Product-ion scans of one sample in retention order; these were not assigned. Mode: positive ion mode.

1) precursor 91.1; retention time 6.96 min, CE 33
**>15%** 90.9
**<15%** 72.9,73.9

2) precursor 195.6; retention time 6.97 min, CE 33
**>15%** 162.9,163.9,177.0,178.0,179.1
**<15%** 89.0,133.1,133.9,134.9,149.1,167.1

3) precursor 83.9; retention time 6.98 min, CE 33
**>15%** 83.9
**<15%** 69.1

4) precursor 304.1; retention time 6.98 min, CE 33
**>15%** 199.1,286.3,287.0

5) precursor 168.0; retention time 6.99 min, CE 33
**>15%** 83.9,120.9,122.0,139.0,140.1,149.0,149.9,151.1
**<15%** 84.8,122.9,132.0,135.0

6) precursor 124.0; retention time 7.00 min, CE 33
**>15%** 106.9,123.9
**<15%** 67.8,105.8

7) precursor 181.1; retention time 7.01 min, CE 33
**>15%** 133.0,134.0,135.1,163.1
**<15%** 162.0

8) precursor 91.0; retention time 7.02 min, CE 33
**>15%** 90.8
**<15%** 61.9,73.0

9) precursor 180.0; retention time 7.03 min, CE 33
**>15%** 132.9,133.9,135.1,162.0,163.0
**<15%** 131.9,146.8,151.0,161.0

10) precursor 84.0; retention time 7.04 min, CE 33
**>15%** 83.9
**<15%** 83.0

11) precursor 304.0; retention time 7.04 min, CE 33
**>15%** 199.1,286.8

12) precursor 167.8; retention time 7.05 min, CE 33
**>15%** 83.8,121.0,122.0,138.9,140.0,148.9,150.0,151.0
**<15%** 84.9,123.1,125.0,131.1,132.0,134.9,135.9,168.0

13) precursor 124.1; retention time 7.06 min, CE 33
**>15%** 106.9,124.0
**<15%** 67.7,105.8

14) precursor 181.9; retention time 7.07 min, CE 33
**>15%** 133.1,134.1,135.0
**<15%** 136.1,163.9

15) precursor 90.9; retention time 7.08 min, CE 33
**>15%** 90.9
**<15%** 73.0

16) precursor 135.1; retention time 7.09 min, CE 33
**>15%** 88.9,135.0
**<15%** 73.9,106.8,107.8,115.8,116.9,118.0

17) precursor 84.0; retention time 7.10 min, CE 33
**>15%** 83.9

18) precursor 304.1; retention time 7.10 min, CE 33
**>15%** 199.1,286.9
**<15%** 285.9

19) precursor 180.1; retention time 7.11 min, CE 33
**>15%** 133.0,134.0,135.0,160.9,162.0,163.0
**<15%** 132.0,151.0,152.0

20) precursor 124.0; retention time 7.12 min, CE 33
**>15%** 106.9,123.9
**<15%** 67.7,106.0

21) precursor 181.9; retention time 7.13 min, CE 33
**>15%** 133.1,134.1,135.0
**<15%** 136.0,163.2,163.9

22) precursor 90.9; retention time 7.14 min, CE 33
**>15%** 91.0
**<15%** 72.9

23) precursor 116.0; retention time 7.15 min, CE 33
**>15%** 83.9,116.0
**<15%** 86.9,96.9

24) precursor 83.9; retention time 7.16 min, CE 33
**>15%** 83.9

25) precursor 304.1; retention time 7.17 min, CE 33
**>15%** 199.1,287.0
**<15%** 286.2

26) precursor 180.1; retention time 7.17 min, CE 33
**>15%** 133.0,134.1,135.0,162.0,163.0
**<15%** 132.1,151.0,161.0

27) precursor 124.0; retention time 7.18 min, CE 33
**>15%** 106.9,123.9
**<15%** 67.9,106.1

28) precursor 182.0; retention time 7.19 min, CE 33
**>15%** 133.0,133.9,135.0,164.0
**<15%** 136.0,163.0

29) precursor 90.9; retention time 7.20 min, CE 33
**>15%** 90.9
**<15%** 62.0,72.9

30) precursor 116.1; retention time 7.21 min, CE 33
**>15%** 83.9,116.0
**<15%** 96.8

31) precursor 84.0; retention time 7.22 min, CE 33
**>15%** 83.9

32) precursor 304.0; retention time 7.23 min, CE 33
**>15%** 199.3,286.9
**<15%** 286.1

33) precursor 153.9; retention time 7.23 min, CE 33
**>15%** 135.1,135.9
**<15%** 107.0,124.9,125.9,136.9,154.0

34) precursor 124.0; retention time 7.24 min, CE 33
**>15%** 106.9,123.9
**<15%** 67.8,106.0

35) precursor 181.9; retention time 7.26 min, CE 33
**>15%** 133.0,134.1,135.0,164.0
**<15%** 136.1,163.1

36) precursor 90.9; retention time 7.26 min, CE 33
**>15%** 90.9
**<15%** 72.9

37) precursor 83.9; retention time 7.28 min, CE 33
**>15%** 83.8

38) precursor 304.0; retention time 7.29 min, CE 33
**>15%** 199.2,286.3,287.0

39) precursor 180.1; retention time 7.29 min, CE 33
**>15%** 133.0,133.9,134.9,161.9,163.0
**<15%** 131.9,160.9

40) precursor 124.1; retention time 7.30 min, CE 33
**>15%** 107.0,123.8
**<15%** 67.7,106.1

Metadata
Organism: Nicotiana tabacum
Strain: White Burley
Material: leaf
Method: LC-MS positive ion mode, Thermo LTQ
Study: M-CMV infected Nicotiana tabacum
Accession: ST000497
